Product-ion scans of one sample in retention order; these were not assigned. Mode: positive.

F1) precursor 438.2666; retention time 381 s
m/z                   Relative intensity
102.052               0.70
105.032               0.33
116.070               1.00
120.081               0.48
130.049               0.42
159.045               0.46
206.081               0.43
211.146               0.31
213.088               0.29
215.106               0.99
229.154               0.57
232.135               0.75
233.118               0.55
250.146               0.66
263.080               0.41
326.206               0.40
419.179               0.33
438.263               0.57

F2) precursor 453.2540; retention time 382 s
m/z                   Relative intensity
110.070               0.12
116.070               1.00
120.082               0.34
130.050               0.13
170.081               0.18
185.165               0.33
213.160               0.57
225.069               0.15
227.174               0.13
229.154               0.76
245.187               0.99
326.244               0.13
339.097               0.16
372.237               0.14
379.243               0.13
391.231               0.13
451.202               0.13
453.259               0.13

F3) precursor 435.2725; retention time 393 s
m/z                   Relative intensity
159.091               0.03
188.071               0.04
320.237               0.17
320.737               0.06
413.276               1.00
413.778               0.45
414.280               0.13

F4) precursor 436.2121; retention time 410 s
m/z                   Relative intensity
105.032               0.37
119.084               0.04
120.080               1.00
121.083               0.07
123.043               0.16
149.060               0.04
166.086               0.54
167.090               0.07
179.071               0.08
229.086               0.41
230.089               0.07
254.119               0.06
269.141               0.05
271.133               0.27
272.137               0.05
281.140               0.04
413.278               0.04
418.201               0.12

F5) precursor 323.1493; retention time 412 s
m/z                   Relative intensity
95.083                0.75
97.064                0.72
98.059                0.55
104.054               0.69
105.069               0.58
109.063               0.72
128.068               1.00
136.077               0.72
149.106               0.56
156.026               0.86
158.057               0.56
170.083               0.54
178.133               0.83
187.113               0.59
194.102               0.58
201.167               0.52
264.138               0.63
299.154               0.54

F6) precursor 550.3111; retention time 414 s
m/z                   Relative intensity
110.059               0.05
128.070               0.14
140.143               0.23
141.145               0.05
144.101               0.09
145.061               0.04
146.080               0.08
170.081               0.43
188.092               0.22
200.165               1.00
201.168               0.16
229.154               0.09
232.134               0.05
326.207               0.06
363.228               0.05
390.156               0.05
449.197               0.05
547.273               0.04

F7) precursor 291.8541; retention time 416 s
m/z                   Relative intensity
95.059                0.24
98.094                0.18
103.052               0.18
104.047               0.26
105.068               0.38
107.084               0.22
117.070               0.23
130.063               0.89
130.098               0.42
131.050               0.18
131.083               0.19
144.104               0.17
146.033               0.35
160.039               1.00
170.061               0.24
188.069               0.39
215.108               0.23
231.125               0.48

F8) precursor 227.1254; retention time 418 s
m/z                   Relative intensity
97.966                0.11
105.070               0.05
114.948               0.04
114.998               0.03
116.048               0.38
116.962               0.04
125.069               0.11
143.973               0.03
144.044               1.00
145.046               0.06
152.061               0.05
153.067               0.04
153.106               0.04
166.049               0.03
181.098               0.12
190.031               0.04
192.090               0.05

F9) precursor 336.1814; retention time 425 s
m/z                   Relative intensity
97.990                0.12
107.083               0.05
109.991               0.11
127.017               0.16
133.061               0.06
138.015               0.10
145.028               0.07
155.042               1.00
169.029               0.37
171.007               0.10
180.027               0.06
187.040               0.11
189.018               0.09
225.146               0.10
250.177               0.12
293.155               0.08
322.163               0.51
323.165               0.06

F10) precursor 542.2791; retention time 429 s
m/z                   Relative intensity
116.069               1.00
136.075               0.56
155.081               0.16
183.149               0.35
213.086               0.17
229.155               0.18
284.161               0.17
312.155               0.17
337.224               0.20
365.217               0.13
437.212               0.25
437.713               0.15
468.748               0.13
475.221               0.13
485.736               0.21
486.237               0.19
528.282               0.20
528.780               0.12

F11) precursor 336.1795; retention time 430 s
m/z                   Relative intensity
116.070               0.30
117.070               0.13
138.014               0.13
155.042               1.00
157.064               0.12
165.091               0.12
169.027               0.13
171.007               0.13
175.074               0.18
176.076               0.15
214.060               0.22
242.054               0.12
260.066               0.11
279.137               0.13
293.152               0.22
321.185               0.15
322.162               0.70
327.145               0.40

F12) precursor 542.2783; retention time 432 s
m/z                   Relative intensity
116.070               1.00
136.075               0.11
183.150               0.12
188.091               0.05
211.144               0.07
213.085               0.06
229.155               0.15
269.129               0.07
312.155               0.05
326.208               0.05
365.219               0.06
379.248               0.05
429.727               0.07
437.212               0.06
437.707               0.07
485.742               0.05
528.283               0.10
542.277               0.09

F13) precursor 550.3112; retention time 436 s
m/z                   Relative intensity
110.059               0.05
128.069               0.19
140.143               0.25
141.146               0.05
144.100               0.06
170.081               0.34
188.092               0.25
189.095               0.03
200.164               1.00
201.168               0.10
303.207               0.06
363.228               0.07

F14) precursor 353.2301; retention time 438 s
m/z                   Relative intensity
119.089               0.18
120.081               0.39
126.090               0.20
129.101               0.21
131.048               0.18
134.045               0.19
140.892               0.17
144.062               0.18
146.027               0.16
155.043               0.35
157.065               0.23
167.085               0.17
203.086               0.21
209.089               0.26
227.016               0.21
238.144               0.20
283.070               0.18
353.228               1.00

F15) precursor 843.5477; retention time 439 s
m/z                   Relative intensity
173.128               0.33
185.165               0.14
201.123               1.00
202.126               0.17
213.160               0.26
215.139               0.23
217.155               0.16
296.196               0.31
314.207               0.96
315.210               0.16
413.275               0.29
431.287               0.22
496.311               0.15
514.323               0.16
609.397               0.15
643.436               0.16
726.474               0.20
843.551               0.76

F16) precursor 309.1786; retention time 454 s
m/z                   Relative intensity
96.004                0.06
138.016               0.21
153.065               0.07
155.042               1.00
210.117               0.07
220.168               0.07
222.080               0.10
236.135               0.07
248.127               0.07
250.075               0.17
251.082               0.07
253.111               0.07
270.150               0.10
273.132               0.07
281.153               0.18
292.151               0.09
293.130               0.11
309.178               0.32

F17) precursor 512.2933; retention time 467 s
m/z                   Relative intensity
159.091               0.02
188.072               0.03
205.098               0.02
263.138               0.01
348.713               0.09
349.216               0.01
353.704               0.02
362.714               0.04
363.214               0.02
392.195               0.01
410.236               0.02
411.240               0.02
419.254               0.08
419.752               0.04
420.256               0.02
498.295               0.02
503.788               0.01
512.293               1.00

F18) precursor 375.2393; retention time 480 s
m/z                   Relative intensity
106.064               1.00
107.070               0.17
128.068               0.22
130.050               0.17
131.049               0.21
135.092               0.38
146.061               0.20
149.013               0.17
174.127               0.27
199.025               0.18
201.107               0.17
253.125               0.20
270.114               0.22
298.095               0.21
320.176               0.19
326.092               0.50
329.186               0.43
371.236               0.29

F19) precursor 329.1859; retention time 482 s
m/z                   Relative intensity
95.085                0.43
97.100                0.23
103.054               0.25
105.067               0.65
106.063               1.00
130.084               0.19
131.002               0.24
134.045               0.86
167.045               0.24
189.142               0.20
198.960               0.20
213.065               0.20
215.118               0.21
222.004               0.22
224.076               0.21
247.042               0.18
258.119               0.21
261.087               0.20

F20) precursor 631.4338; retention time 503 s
m/z                   Relative intensity
155.085               0.57
183.081               0.78
184.084               0.22
203.122               0.35
221.133               0.79
245.133               0.85
263.143               1.00
285.153               0.50
287.142               0.31
303.166               0.35
304.167               0.21
305.154               0.30
345.260               0.24
387.269               0.94
403.205               0.75
429.278               0.99
430.282               0.22
445.218               0.21

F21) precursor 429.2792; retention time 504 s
m/z                   Relative intensity
105.031               0.36
120.080               0.19
132.079               0.19
144.081               0.24
149.023               0.31
155.084               0.21
174.128               0.65
188.143               0.19
215.107               0.31
225.147               1.00
226.147               0.20
232.133               0.29
233.121               0.18
242.051               0.15
243.054               0.17
252.108               0.16
278.075               0.17
426.195               0.22

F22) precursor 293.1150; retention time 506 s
m/z                   Relative intensity
105.032               1.00
105.066               0.18
113.961               0.12
115.958               0.26
117.959               0.12
117.995               0.15
123.043               0.22
133.968               0.18
155.043               0.21
155.085               0.20
164.051               0.23
165.068               0.15
173.054               0.19
174.046               0.15
182.060               0.23
182.097               0.12
195.944               0.12
207.079               0.12

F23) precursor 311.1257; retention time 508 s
m/z                   Relative intensity
100.074               0.04
105.032               0.05
106.064               0.30
118.064               0.56
118.993               0.04
119.067               0.04
131.049               0.05
135.091               1.00
136.093               0.11
147.090               0.04
182.062               0.05
199.181               0.08
203.154               0.07
248.175               0.12
252.104               0.05
254.248               0.14
270.146               0.17
271.150               0.05

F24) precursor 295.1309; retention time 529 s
m/z                   Relative intensity
120.080               0.14
162.054               0.16
165.069               0.12
189.078               0.10
190.086               1.00
191.087               0.13
205.109               0.78
206.112               0.08
219.081               0.09
220.086               0.08
236.083               0.16
237.090               0.33
238.094               0.13
249.089               0.09
266.117               0.33
279.136               0.12
280.136               0.23
281.142               0.34

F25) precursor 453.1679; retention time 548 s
m/z                   Relative intensity
95.083                0.19
101.058               0.13
109.100               0.17
110.046               0.14
131.004               0.15
135.077               0.15
151.004               0.15
175.035               0.13
177.092               0.14
183.026               0.17
197.127               0.36
207.078               0.19
263.135               0.14
275.117               0.14
329.169               0.21
383.068               0.15
432.257               0.14
453.166               1.00

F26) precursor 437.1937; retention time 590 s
m/z                   Relative intensity
95.083                0.10
109.100               0.06
268.264               0.05
299.258               1.00
300.261               0.20
303.121               0.08
435.178               0.04
437.193               0.64

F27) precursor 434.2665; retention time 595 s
m/z                   Relative intensity
96.044                0.29
118.919               0.21
123.117               0.22
129.105               0.24
132.100               0.21
155.010               0.27
162.942               0.22
163.975               0.22
184.092               0.21
198.031               0.19
231.007               0.19
272.188               0.19
299.257               1.00
300.259               0.23
365.923               0.20
430.314               0.22
431.199               0.20
431.305               0.22

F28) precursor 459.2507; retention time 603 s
m/z                   Relative intensity
97.098                0.04
98.983                0.05
120.965               0.24
136.931               0.04
164.930               0.04
175.033               0.06
195.003               0.14
285.243               0.15
286.245               0.04
299.256               0.25
300.261               0.08
339.253               0.06
401.205               0.23
402.203               0.04
419.217               1.00
419.260               0.09
420.221               0.20
421.223               0.04

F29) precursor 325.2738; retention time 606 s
m/z                   Relative intensity
96.080                0.46
109.018               0.23
182.154               0.25
206.096               0.39
213.106               0.26
226.051               0.22
234.129               1.00
251.133               0.26
253.128               0.37
260.134               0.37
262.134               0.24
272.153               0.57
281.157               0.91
282.158               0.55
290.164               0.28
304.668               0.37
304.687               0.23
314.195               0.25

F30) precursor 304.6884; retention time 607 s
m/z                   Relative intensity
122.096               0.15
240.155               0.19
244.161               0.17
259.158               0.17
265.184               0.27
274.185               0.22
278.691               0.20
281.133               0.19
283.284               0.17
287.694               0.59
288.195               0.20
295.683               0.30
296.185               0.14
296.701               0.56
297.200               0.40
301.293               0.25
302.248               0.17
304.688               1.00

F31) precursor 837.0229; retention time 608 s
m/z                   Relative intensity
213.159               0.09
215.141               0.08
217.155               0.34
243.134               0.21
314.208               0.13
328.223               0.22
330.238               0.11
338.204               0.14
356.218               1.00
357.222               0.17
431.285               0.10
455.286               0.88
456.289               0.24
574.395               0.12
618.348               0.19
619.353               0.10
731.430               0.12
830.498               0.10

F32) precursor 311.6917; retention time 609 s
m/z                   Relative intensity
96.079                0.21
152.038               0.14
169.094               0.17
202.121               0.17
215.123               0.15
225.127               0.17
239.144               0.15
248.147               0.13
253.131               0.14
273.168               0.17
281.126               0.22
288.690               0.14
295.683               1.00
296.188               0.14
297.697               0.13
304.688               0.99
305.192               0.16
308.236               0.22

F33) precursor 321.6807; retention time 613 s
m/z                   Relative intensity
197.104               0.17
239.141               0.19
248.146               0.18
273.170               0.27
282.176               0.33
283.159               0.35
291.182               0.37
295.682               0.51
296.182               0.34
304.687               0.86
305.186               0.24
305.686               0.27
312.675               0.32
313.178               0.18
313.692               1.00
314.195               0.37
314.693               0.34
321.680               0.47

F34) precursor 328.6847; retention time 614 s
m/z                   Relative intensity
119.084               0.09
120.080               0.09
130.066               0.08
196.085               0.14
205.091               0.26
239.138               0.11
242.137               0.10
247.127               0.12
256.133               0.15
284.143               0.09
290.167               0.08
303.669               0.27
304.688               0.10
312.675               0.49
313.179               0.15
314.687               0.13
321.681               1.00
322.181               0.23

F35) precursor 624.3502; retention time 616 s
m/z                   Relative intensity
120.080               0.10
122.029               0.03
213.157               0.04
328.688               0.04
374.247               0.03
535.793               0.03
591.329               0.03
592.351               0.03
598.375               0.22
598.459               0.04
598.879               0.10
599.369               0.06
605.371               0.08
605.871               0.06
606.380               0.04
606.871               0.03
610.347               0.03
624.352               1.00

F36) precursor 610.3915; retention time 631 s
m/z                   Relative intensity
190.078               0.06
227.174               0.05
228.175               0.05
305.102               0.05
311.260               0.06
402.181               0.06
415.229               0.04
429.173               0.09
434.029               0.05
435.188               0.05
447.184               0.07
465.184               0.05
521.223               0.09
527.231               0.11
580.398               0.05
581.377               0.05
608.377               0.95
610.393               1.00

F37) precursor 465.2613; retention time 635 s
m/z                   Relative intensity
95.083                0.26
96.089                0.12
98.983                0.38
118.125               0.10
128.071               0.12
135.116               0.33
155.010               1.00
203.009               0.10
212.131               0.10
214.109               0.10
219.210               0.10
237.218               0.12
291.171               0.16
311.258               0.91
312.081               0.10
312.174               0.10
325.272               0.62
353.996               0.14

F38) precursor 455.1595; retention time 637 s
m/z                   Relative intensity
95.084                0.08
98.982                0.15
107.087               0.04
109.101               0.04
111.113               0.04
119.085               0.12
123.115               0.05
135.079               0.04
155.010               0.30
239.240               0.04
282.279               0.37
282.321               0.05
283.280               0.09
299.256               0.10
313.274               1.00
314.278               0.18
419.182               0.03
455.160               0.83

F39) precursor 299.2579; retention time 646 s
m/z                   Relative intensity
95.085                0.17
103.053               0.14
105.069               1.00
107.968               0.14
109.101               0.21
115.963               0.17
117.960               0.24
121.950               0.14
122.095               0.22
123.952               0.13
184.950               0.17
187.007               0.14
196.974               0.22
198.092               0.15
285.133               0.14
295.220               0.14
296.233               0.17
299.254               0.17

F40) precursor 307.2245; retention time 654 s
m/z                   Relative intensity
95.086                0.11
105.068               0.37
110.080               0.10
118.921               0.14
119.088               0.10
131.002               0.11
133.969               0.10
136.930               0.35
139.987               0.17
154.984               0.11
169.003               0.10
175.034               0.11
212.024               0.11
226.941               0.11
251.159               0.14
285.144               0.12
287.147               0.10
307.225               1.00

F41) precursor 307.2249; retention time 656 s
m/z                   Relative intensity
105.071               0.36
121.013               1.00
122.012               0.24
123.011               0.18
127.039               0.33
135.120               0.20
137.010               0.23
138.007               0.18
148.973               0.16
153.004               0.20
164.867               0.18
167.072               0.31
180.084               0.17
197.129               0.18
214.945               0.16
282.111               0.16
305.155               0.34
307.225               0.80

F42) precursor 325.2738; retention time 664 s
m/z                   Relative intensity
95.084                0.04
184.205               0.09
186.222               1.00
187.225               0.15

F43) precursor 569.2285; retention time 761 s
m/z                   Relative intensity
124.082               0.01
133.086               0.02
135.028               0.01
158.964               0.03
175.030               0.03
177.116               0.01
185.158               0.02
191.005               0.01
226.948               0.01
230.966               0.01
331.404               0.01
356.749               0.01
360.185               0.02
377.331               0.02
416.299               0.01
528.465               0.01
541.663               0.02
569.231               1.00

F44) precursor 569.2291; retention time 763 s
m/z                   Relative intensity
114.126               0.01
158.964               0.02
175.033               0.06
184.890               0.04
245.190               0.01
283.177               0.01
294.950               0.01
306.004               0.01
323.975               0.01
338.852               0.01
370.132               0.01
393.297               0.01
410.847               0.04
432.847               0.01
478.191               0.02
547.438               0.01
565.359               0.02
569.230               1.00

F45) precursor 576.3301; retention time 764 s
m/z                   Relative intensity
119.085               1.00
120.088               0.08
133.064               0.13
135.079               0.04
263.128               0.17
397.201               0.04
531.276               0.07

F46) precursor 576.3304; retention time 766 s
m/z                   Relative intensity
111.043               0.04
119.085               1.00
120.088               0.09
133.064               0.14
135.080               0.05
263.127               0.16
531.274               0.07

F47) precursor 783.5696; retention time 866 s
m/z                   Relative intensity
301.141               0.05
393.297               1.00
394.300               0.21
413.266               0.55
414.269               0.12

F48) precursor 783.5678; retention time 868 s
m/z                   Relative intensity
301.141               0.04
393.297               1.00
394.300               0.22
395.304               0.03
413.266               0.56
414.269               0.13

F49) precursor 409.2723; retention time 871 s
m/z                   Relative intensity
135.001               0.07
149.018               0.03
153.125               0.04
171.004               0.13
175.035               0.09
184.887               0.06
185.887               0.03
189.016               0.39
190.022               0.04
218.069               0.03
298.223               0.03
301.142               1.00
301.220               0.05
302.143               0.09
366.370               0.04
406.348               0.08
407.273               0.03
407.356               0.04

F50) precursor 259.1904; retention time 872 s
m/z                   Relative intensity
105.069               0.05
128.063               0.05
139.054               0.06
140.048               0.08
154.063               0.08
155.039               0.05
155.070               0.05
166.064               0.18
166.083               0.05
167.073               1.00
168.072               0.06
175.035               0.06
182.104               0.06
183.092               0.05
239.095               0.05
245.119               0.06
247.137               0.05
257.103               0.06

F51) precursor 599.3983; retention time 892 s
m/z                   Relative intensity
104.007               0.05
133.060               0.03
158.964               0.02
159.998               0.10
167.144               0.03
175.043               0.02
203.005               0.02
228.133               0.02
282.172               0.03
299.171               0.04
299.195               0.04
301.212               0.07
302.212               0.02
325.149               0.11
343.161               0.56
344.163               0.08
581.393               0.03
599.399               1.00

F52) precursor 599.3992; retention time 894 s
m/z                   Relative intensity
104.007               0.06
133.060               0.03
158.965               0.04
159.998               0.07
175.044               0.03
226.952               0.06
228.134               0.02
277.190               0.02
282.169               0.05
299.170               0.03
299.193               0.02
301.213               0.09
321.177               0.02
325.149               0.11
343.160               0.45
344.165               0.08
581.389               0.03
599.400               1.00

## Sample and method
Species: Photorhabdus or Xenorhabdus
Acquired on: impact
Preparation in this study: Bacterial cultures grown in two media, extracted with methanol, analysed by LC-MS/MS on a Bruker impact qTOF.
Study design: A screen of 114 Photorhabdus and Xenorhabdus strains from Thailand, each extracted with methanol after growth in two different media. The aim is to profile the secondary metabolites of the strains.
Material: bacterial culture extract
Extract: methanol
Method: Bruker impact qTOF LC-MS/MS
Project: PhotoXeno Thai screen
Repository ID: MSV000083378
